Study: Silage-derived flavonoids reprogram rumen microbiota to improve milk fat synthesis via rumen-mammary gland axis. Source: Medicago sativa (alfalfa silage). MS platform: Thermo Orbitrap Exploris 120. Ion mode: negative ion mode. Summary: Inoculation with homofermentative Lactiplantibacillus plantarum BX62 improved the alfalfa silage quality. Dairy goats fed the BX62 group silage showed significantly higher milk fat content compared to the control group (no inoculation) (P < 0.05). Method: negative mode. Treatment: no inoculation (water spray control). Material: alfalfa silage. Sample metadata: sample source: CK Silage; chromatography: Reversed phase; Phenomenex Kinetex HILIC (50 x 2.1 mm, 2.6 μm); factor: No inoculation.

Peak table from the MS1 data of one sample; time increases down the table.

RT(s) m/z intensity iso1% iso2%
193 289.128 1.1e6 - -
193 393.099 1.0e6 - -
193 419.190 1.0e6 - -
193 621.144 5.9e6 39 -
193 197.117 5.9e6 14 -
193 363.238 3.2e6 21 -
193 321.118 1.9e6 - -
193 447.164 1.8e6 - -
193 307.081 1.7e6 - -
193 619.165 1.3e6 - -
193 483.139 9.5e5 - -
194 320.099 8.1e6 33 -
194 319.084 8.1e6 19 -
194 392.173 3.9e6 23 -
194 343.153 3.6e6 28 -
194 132.078 2.0e6 - -
194 307.130 1.8e6 - -
194 347.170 1.7e6 - -
194 343.081 1.5e6 - -
194 356.169 1.4e6 - -
194 316.138 1.4e6 - -
194 766.189 1.4e6 - -
194 265.071 1.2e6 - -
194 385.065 1.2e6 - -
194 323.573 1.0e6 - -
194 174.055 9.8e5 - -
194 544.250 9.6e5 - -
194 679.256 9.5e5 - -
194 275.185 5.4e6 17 -
194 273.169 5.4e6 15 -
194 225.112 4.0e6 - -
194 399.131 2.6e6 - -
194 549.196 2.4e6 - -
194 294.133 1.7e6 - -
194 455.060 1.5e6 - -
194 497.112 1.5e6 - -
194 493.149 1.4e6 - -
194 672.149 1.2e6 78 -
194 306.118 1.1e6 - -
194 309.100 9.5e5 - -
194 639.162 9.4e5 - -
194 341.101 4.9e6 20 -
194 299.149 3.1e6 - -
194 648.154 2.6e6 36 -
194 431.169 2.3e6 - -
194 812.159 1.9e6 102 -
194 769.158 1.8e6 - -
194 157.086 1.7e6 - -
194 885.169 1.6e6 77 -
194 355.117 1.5e6 - -
194 207.065 1.4e6 - -
194 346.167 1.4e6 - -
194 330.154 1.4e6 - -
194 736.179 1.2e6 51 -
194 279.099 1.2e6 - -
194 265.047 1.1e6 - -
194 367.211 1.0e6 - -
195 371.112 7.7e6 23 -
195 494.105 7.1e6 11 -
195 384.075 5.4e6 45 -
195 269.044 5.2e6 20 -
195 489.138 4.1e6 24 -
195 597.196 3.2e6 35 -
195 167.034 2.5e6 - -
195 77.039 2.3e6 - -
195 273.076 2.2e6 - -
195 787.278 2.0e6 - -
195 302.159 1.3e6 - -
195 264.123 1.3e6 - -
195 407.090 1.2e6 - -
195 705.251 1.2e6 - -
195 839.309 1.1e6 58 -
195 649.232 1.1e6 - -
195 349.186 1.0e6 - -
195 315.107 9.6e5 - -
195 347.087 9.6e5 - -
195 193.050 5.5e6 13 -
195 317.159 3.3e6 - -
195 265.143 2.1e6 - -
195 215.128 1.9e6 - -
195 489.102 1.6e6 - -
195 445.170 1.6e6 - -
195 409.235 1.6e6 - -
195 314.159 1.5e6 - -
195 445.076 1.4e6 - -
195 461.238 1.2e6 - -
195 519.200 1.2e6 - -
195 301.070 1.2e6 - -
195 291.180 1.0e6 - -
196 258.091 7.3e6 30 -
196 391.083 6.2e6 38 -
196 517.226 4.1e6 28 -
196 183.102 3.1e6 - -
196 801.221 3.0e6 42 -
196 414.211 2.4e6 - -
196 783.176 2.2e6 42 -
196 312.123 1.6e6 - -
196 265.099 1.5e6 - -
196 797.656 1.5e6 - -
196 527.102 1.3e6 - -
196 876.371 1.1e6 - -
196 663.302 1.1e6 - -
196 211.024 6.5e6 - -
196 581.201 6.1e6 33 -
196 257.138 3.8e6 - -
196 494.606 3.5e6 - -
196 449.164 2.9e6 - -
196 235.060 1.5e6 - -
196 640.300 1.2e6 - -
196 308.149 6.4e6 16 -
196 151.003 5.6e6 - -
196 145.086 4.4e6 - -
196 169.013 3.8e6 - -
196 357.133 3.8e6 26 -
196 151.039 3.5e6 - -
196 263.128 2.7e6 - -
196 721.326 2.0e6 69 -
196 670.812 1.3e6 - -
196 617.177 1.0e6 - -
197 171.102 7.0e6 13 -
197 306.620 5.3e6 33 -
197 337.107 3.3e6 26 -
197 325.106 1.5e6 - -
197 443.190 1.4e6 - -
197 403.195 1.2e6 - -
197 650.225 1.1e6 - -
197 534.247 1.1e6 - -
197 873.350 1.1e6 - -
197 743.347 1.0e6 - -
197 870.666 9.4e5 - -
197 875.366 2.1e6 - -
197 345.060 1.6e6 - -
197 561.160 1.2e6 - -
197 456.295 1.1e6 - -
197 181.050 1.1e6 - -
197 345.217 1.1e6 - -
197 307.092 1.1e6 - -
197 463.181 1.0e6 - -
197 390.157 9.4e5 - -
197 607.164 3.5e6 37 -
197 213.112 1.9e6 - -
197 407.098 1.4e6 - -
197 370.060 1.2e6 - -
197 593.112 1.1e6 - -
197 887.186 1.0e6 - -
197 585.181 9.8e5 - -
198 943.174 5.4e6 50 16
198 313.070 5.2e6 18 -
198 348.202 3.9e6 17 -
198 247.154 2.8e6 - -
198 267.136 2.5e6 - -
198 338.196 2.4e6 - -
198 278.138 2.4e6 - -
198 549.122 1.7e6 - -
198 327.122 1.2e6 - -
198 303.216 1.1e6 - -
198 237.076 1.1e6 - -
198 661.249 7.6e6 41 -
198 225.043 4.7e6 - -
198 399.092 3.0e6 - -
198 125.097 2.8e6 - -
198 268.058 2.4e6 26 -
198 495.702 1.9e6 62 -
198 138.019 1.8e6 - -
198 959.207 1.5e6 44 -
198 647.160 1.0e6 - -
198 550.251 1.4e6 63 -
198 354.192 1.2e6 - -
198 524.253 1.2e6 - -
198 525.138 1.0e6 - -
198 333.107 9.7e5 - -
199 990.396 5.0e6 48 23
199 486.227 3.0e6 62 -
199 491.175 2.9e6 27 -
199 662.313 2.4e6 64 -
199 346.074 1.2e6 - -
199 85.691 1.1e6 - -
199 179.070 1.1e6 - -
199 255.113 3.8e6 - -
199 433.185 3.0e6 31 -
199 376.078 2.0e6 40 -
199 367.102 1.9e6 - -
199 635.196 1.4e6 - -
199 587.341 1.3e6 - -
199 327.144 1.1e6 - -
199 297.112 1.1e6 - -
200 625.295 4.9e6 63 -
200 209.081 4.7e6 - -
200 229.107 2.9e6 - -
200 251.091 1.7e6 - -
200 225.148 1.2e6 - -
200 505.190 1.1e6 - -
200 494.694 1.1e6 - -
200 465.196 8.0e6 21 -
200 577.154 2.0e6 - -
200 283.117 1.9e6 - -
200 207.065 1.8e6 - -
200 113.060 1.8e6 - -
200 263.030 1.2e6 - -
200 566.263 6.2e6 51 -
